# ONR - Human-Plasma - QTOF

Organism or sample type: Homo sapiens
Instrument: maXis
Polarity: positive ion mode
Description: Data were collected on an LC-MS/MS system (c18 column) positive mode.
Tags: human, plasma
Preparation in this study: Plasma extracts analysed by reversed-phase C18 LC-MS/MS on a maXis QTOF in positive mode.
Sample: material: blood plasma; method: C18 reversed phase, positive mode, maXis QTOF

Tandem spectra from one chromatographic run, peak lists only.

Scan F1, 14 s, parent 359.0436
126.9743/8
132.0034/23
138.0530/7
146.0202/14
189.0614/9
199.9909/42
204.0253/28
255.0337/22
257.0485/15
269.0488/100
270.0512/7
301.0389/40
315.0556/7
359.0436/69

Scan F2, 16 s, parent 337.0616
132.0035/48
138.0522/14
146.0186/33
175.0451/20
178.0086/24
189.0606/10
203.0765/32
204.0247/61
221.0513/11
233.0510/24
235.0681/8
261.0461/12
279.0565/81
337.0618/100

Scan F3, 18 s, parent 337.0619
132.0037/57
146.0193/34
175.0448/18
178.0086/25
203.0761/30
204.0248/64
217.0558/15
221.0533/15
231.0555/11
233.0515/18
247.0650/11
261.0459/13
279.0560/78
337.0623/100

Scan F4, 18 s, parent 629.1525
160.0613/1
204.0243/2
279.0559/2
315.0806/11
337.0621/100
338.0664/13
339.0647/2

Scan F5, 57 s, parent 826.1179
146.0592/2
188.0711/38
189.0743/5
205.0977/12
227.0783/1
249.0604/2
540.0063/2
622.0295/100
623.0313/13
624.0317/3

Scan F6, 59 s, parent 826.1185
146.0583/2
159.0914/2
188.0709/34
189.0742/7
205.0975/12
206.1027/2
249.0608/3
540.0062/1
622.0278/100
623.0286/17
624.0333/3

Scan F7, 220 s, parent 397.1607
361.1846/8
397.1604/100

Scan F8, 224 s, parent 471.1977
156.0786/3
241.1143/1
259.1165/2
435.2216/7
436.2189/3
471.1971/100

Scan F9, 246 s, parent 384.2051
331.2154/13
384.2044/100

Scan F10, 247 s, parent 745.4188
745.3358/5
745.4177/100

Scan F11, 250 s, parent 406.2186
80.9500/12
224.1238/12
246.1855/27
403.7079/12
404.2040/12
406.2193/100

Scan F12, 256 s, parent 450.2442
89.0603/4
177.1102/3
218.0956/3
221.1537/4
265.1510/2
277.0929/2
425.2196/4
447.2388/10
447.7338/7
448.2499/3
450.2426/100

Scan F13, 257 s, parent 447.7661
447.2384/100

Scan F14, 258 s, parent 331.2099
210.0959/1
212.1006/1
213.1037/2
227.0820/2
227.1191/4
228.1247/1
240.0885/3
241.0982/4
242.1019/2
255.1129/11
283.1113/3
301.1105/1
329.1937/10
331.2093/100

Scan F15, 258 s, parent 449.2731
133.0864/5
276.1582/3
447.2586/11
449.2731/100

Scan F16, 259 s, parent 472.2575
89.0585/2
133.0840/2
181.0851/2
290.2107/2
412.6658/2
469.2486/8
469.7540/4
470.2488/2
472.2566/100

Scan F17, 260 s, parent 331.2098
212.0994/9
213.1040/11
226.0738/33
227.1175/9
229.0973/18
240.0898/27
241.0974/100
242.1027/11
255.1135/28
256.1148/5
283.1099/39
284.1082/6
329.1944/15
331.2108/42

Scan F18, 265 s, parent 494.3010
123.0817/13
189.0938/14
300.1967/20
332.2235/100
333.2270/20
450.1939/15
468.2108/14
491.1617/66
492.1619/25
492.2892/14

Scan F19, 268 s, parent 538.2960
130.0649/4
219.0771/8
259.1177/5
271.2014/4
282.1508/3
325.1481/3
331.2368/6
361.1592/4
412.9688/3
536.2805/3
538.2965/100

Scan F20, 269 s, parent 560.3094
107.0857/1
145.0814/1
199.0216/5
329.2094/2
347.2220/1
387.2127/13
388.2213/3
429.2208/1
557.2971/4
557.8053/2
558.3028/1
560.3079/100

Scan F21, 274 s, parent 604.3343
569.1719/4
601.8264/5
604.3351/100

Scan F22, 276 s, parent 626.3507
393.9695/3
394.9783/3
415.9647/2
477.0008/3
477.9916/3
478.9898/5
540.0110/3
541.0110/7
542.0076/2
559.0175/4
622.0311/6
623.0311/100
624.0343/24
626.3487/23

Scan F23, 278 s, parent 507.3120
136.9249/6
164.9295/7
199.0255/6
249.0438/18
267.0553/35
268.0569/8
285.0651/26
314.2135/6
332.2305/5
346.2409/16
478.2886/6
504.2642/14
505.2967/14
507.3127/100

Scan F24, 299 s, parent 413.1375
142.9386/100
145.1027/4
157.1000/11
159.1182/6
171.1159/6
185.1324/6
197.1322/17
198.1352/4
211.1470/5
213.1647/17
214.1669/5
253.1978/25
254.1977/14
271.2051/4

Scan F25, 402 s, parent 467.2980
369.1941/4
465.2811/15
467.2992/100

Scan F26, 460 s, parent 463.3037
165.0912/15
321.2375/3
337.1597/3
343.2293/4
344.2231/3
345.2369/11
463.3042/100

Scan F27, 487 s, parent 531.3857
80.9472/3
529.3482/3
531.3885/100

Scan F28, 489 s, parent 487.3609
133.1009/2
319.1113/10
319.2614/5
375.1714/11
376.1737/4
469.3252/2
487.3602/100

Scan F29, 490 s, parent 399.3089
311.2944/7
343.2200/17
399.3094/100

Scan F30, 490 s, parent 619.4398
321.2441/6
331.9531/8
351.9620/8
353.9552/7
393.9692/19
413.9767/10
415.9753/12
455.9884/19
475.9951/16
477.9915/35
540.0048/100
541.0130/8
558.0168/29
619.4400/43

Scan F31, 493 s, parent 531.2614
123.0422/1
181.0822/1
197.0778/1
361.2326/3
362.2369/1
375.1712/1
529.3522/2
531.2617/100

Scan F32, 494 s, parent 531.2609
137.0581/3
140.0670/2
179.1062/2
197.0798/5
271.1171/2
319.2191/2
361.2328/8
375.1740/4
529.3509/4
531.2612/100

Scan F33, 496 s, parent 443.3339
163.1494/4
387.3250/5
441.2891/6
443.3335/100

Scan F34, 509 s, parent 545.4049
80.9469/6
181.0873/4
361.2310/5
371.2575/6
485.2523/6
509.2681/4
509.3146/5
545.4037/100

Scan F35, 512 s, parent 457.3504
80.9475/7
95.0878/5
123.0413/6
167.1399/5
343.2245/51
344.2256/12
345.2395/7
457.3503/100

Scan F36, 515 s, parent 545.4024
209.0803/2
283.2601/2
343.2216/2
509.3147/2
545.4022/100

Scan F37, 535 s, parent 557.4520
301.2115/100
302.2146/17
303.2203/2

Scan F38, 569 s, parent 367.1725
97.1018/19
123.0414/19
124.0523/21
137.0562/29
181.0885/25
193.0811/19
209.0768/100
221.0824/27
223.0954/40
235.1347/24
265.1008/19
365.1568/51
365.1907/28
365.2384/20

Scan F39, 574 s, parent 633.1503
223.0642/4
224.0624/2
225.0580/4
266.9987/2
285.0118/2
287.0089/2
299.0634/3
301.0612/3
355.0708/5
356.0682/4
357.0695/10
358.0741/2
359.0243/2
633.1495/100

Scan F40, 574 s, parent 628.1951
223.0643/43
224.0648/9
225.0454/18
267.0009/14
281.0492/18
285.0090/41
299.0630/35
300.0627/14
355.0701/100
356.0699/36
357.0699/19
359.0277/21
371.1025/16
429.0881/12

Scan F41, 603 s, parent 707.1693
223.0651/5
225.0621/3
285.0084/2
299.0618/4
301.0607/2
355.0714/7
356.0703/7
357.0705/9
358.0674/3
359.0316/2
360.0298/3
361.0242/2
431.0939/3
707.1683/100

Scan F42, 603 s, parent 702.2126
223.0643/45
225.0436/13
281.0509/16
285.0085/21
297.0817/13
299.0628/41
341.0173/21
355.0703/100
356.0706/31
357.0666/14
359.0295/30
371.1030/23
429.0887/24
430.0876/11

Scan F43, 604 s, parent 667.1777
149.0451/25
167.0542/18
225.0441/19
267.0016/17
285.0095/20
311.2995/21
312.2969/18
341.0168/40
342.0176/16
355.0706/24
359.0294/100
360.0292/23
361.0271/25
429.0886/22

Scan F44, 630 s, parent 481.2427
184.8904/5
225.2290/10
226.2169/88
227.2206/13
237.1070/5
243.2431/14
244.2429/5
254.2463/7
279.1635/5
281.2970/13
282.2811/100
283.2811/23
299.3071/18
309.1692/6

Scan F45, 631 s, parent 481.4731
109.0649/4
123.0427/5
198.1860/12
225.2314/9
226.2188/67
227.2227/11
243.2436/11
254.2483/5
263.1263/4
281.2948/14
282.2791/100
283.2837/17
299.3078/12
310.3150/14

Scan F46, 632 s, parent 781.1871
167.0531/3
223.0662/5
282.0508/3
285.0104/3
299.0629/6
301.0596/3
355.0685/6
356.0701/11
357.0662/6
359.0328/3
360.0305/3
373.1000/4
429.0848/3
781.1850/100

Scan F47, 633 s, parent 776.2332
167.0562/15
223.0650/28
281.0529/22
285.0127/13
299.0612/37
300.0641/14
355.0698/100
356.0702/31
357.0702/24
359.0275/30
360.0305/13
371.1024/23
372.1008/12
429.0880/26

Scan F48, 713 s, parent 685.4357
685.4351/100

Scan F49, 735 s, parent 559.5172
123.0420/9
137.0556/5
181.0838/6
197.0779/5
209.0780/4
211.0945/3
237.1094/4
251.1273/3
367.2009/3
557.2877/4
557.3945/4
557.4374/5
557.4908/4
559.5188/100

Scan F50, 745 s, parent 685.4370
123.0411/7
179.0686/7
181.0866/6
191.0749/4
197.0772/11
209.0749/10
295.1530/5
297.1271/5
309.1328/5
329.1595/7
367.1718/5
683.4375/8
683.6307/6
685.4367/100

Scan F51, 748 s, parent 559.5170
123.0408/7
177.0889/5
181.0839/12
197.0810/12
237.1087/5
251.1190/5
253.1406/6
255.1238/7
295.1105/4
353.1913/5
557.2675/6
557.4142/6
557.4929/5
559.5164/100

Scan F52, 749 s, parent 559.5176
122.0347/4
123.0428/8
137.0603/8
158.9636/5
181.0828/8
193.0836/6
197.0777/7
221.1183/5
235.1340/6
251.1275/6
311.1439/5
557.4233/6
557.4911/5
559.5157/100

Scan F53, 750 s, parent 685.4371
123.0410/14
137.0595/9
181.0835/7
197.0788/8
211.0932/11
223.0953/7
237.1077/7
255.1216/14
323.1505/6
329.1633/7
353.1631/10
683.4376/8
683.6295/13
685.4340/100

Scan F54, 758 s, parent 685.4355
123.0435/7
181.0798/11
183.0607/7
197.0789/14
209.0779/8
237.1144/7
295.1573/7
341.1587/6
367.1666/6
381.1507/7
385.1776/9
683.3286/10
683.4424/13
685.4326/100

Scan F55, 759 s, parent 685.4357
123.0424/10
179.0671/6
181.0829/6
209.0795/9
223.0962/7
255.1191/6
297.1335/5
311.1508/6
329.1573/7
682.5609/9
683.3477/6
683.4348/6
683.5695/6
685.4357/100

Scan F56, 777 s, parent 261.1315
132.9874/4
147.0801/4
161.0955/4
179.1037/4
259.1136/3
261.1315/100

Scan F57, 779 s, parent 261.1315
161.0966/6
164.0738/3
164.1055/3
189.0915/5
261.1321/100

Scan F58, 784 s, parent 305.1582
80.9481/20
167.9932/5
303.1405/11
305.1579/100

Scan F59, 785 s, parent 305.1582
80.9498/13
132.9874/5
167.9970/7
191.0256/5
212.2394/4
249.1135/6
303.1446/26
305.1577/100
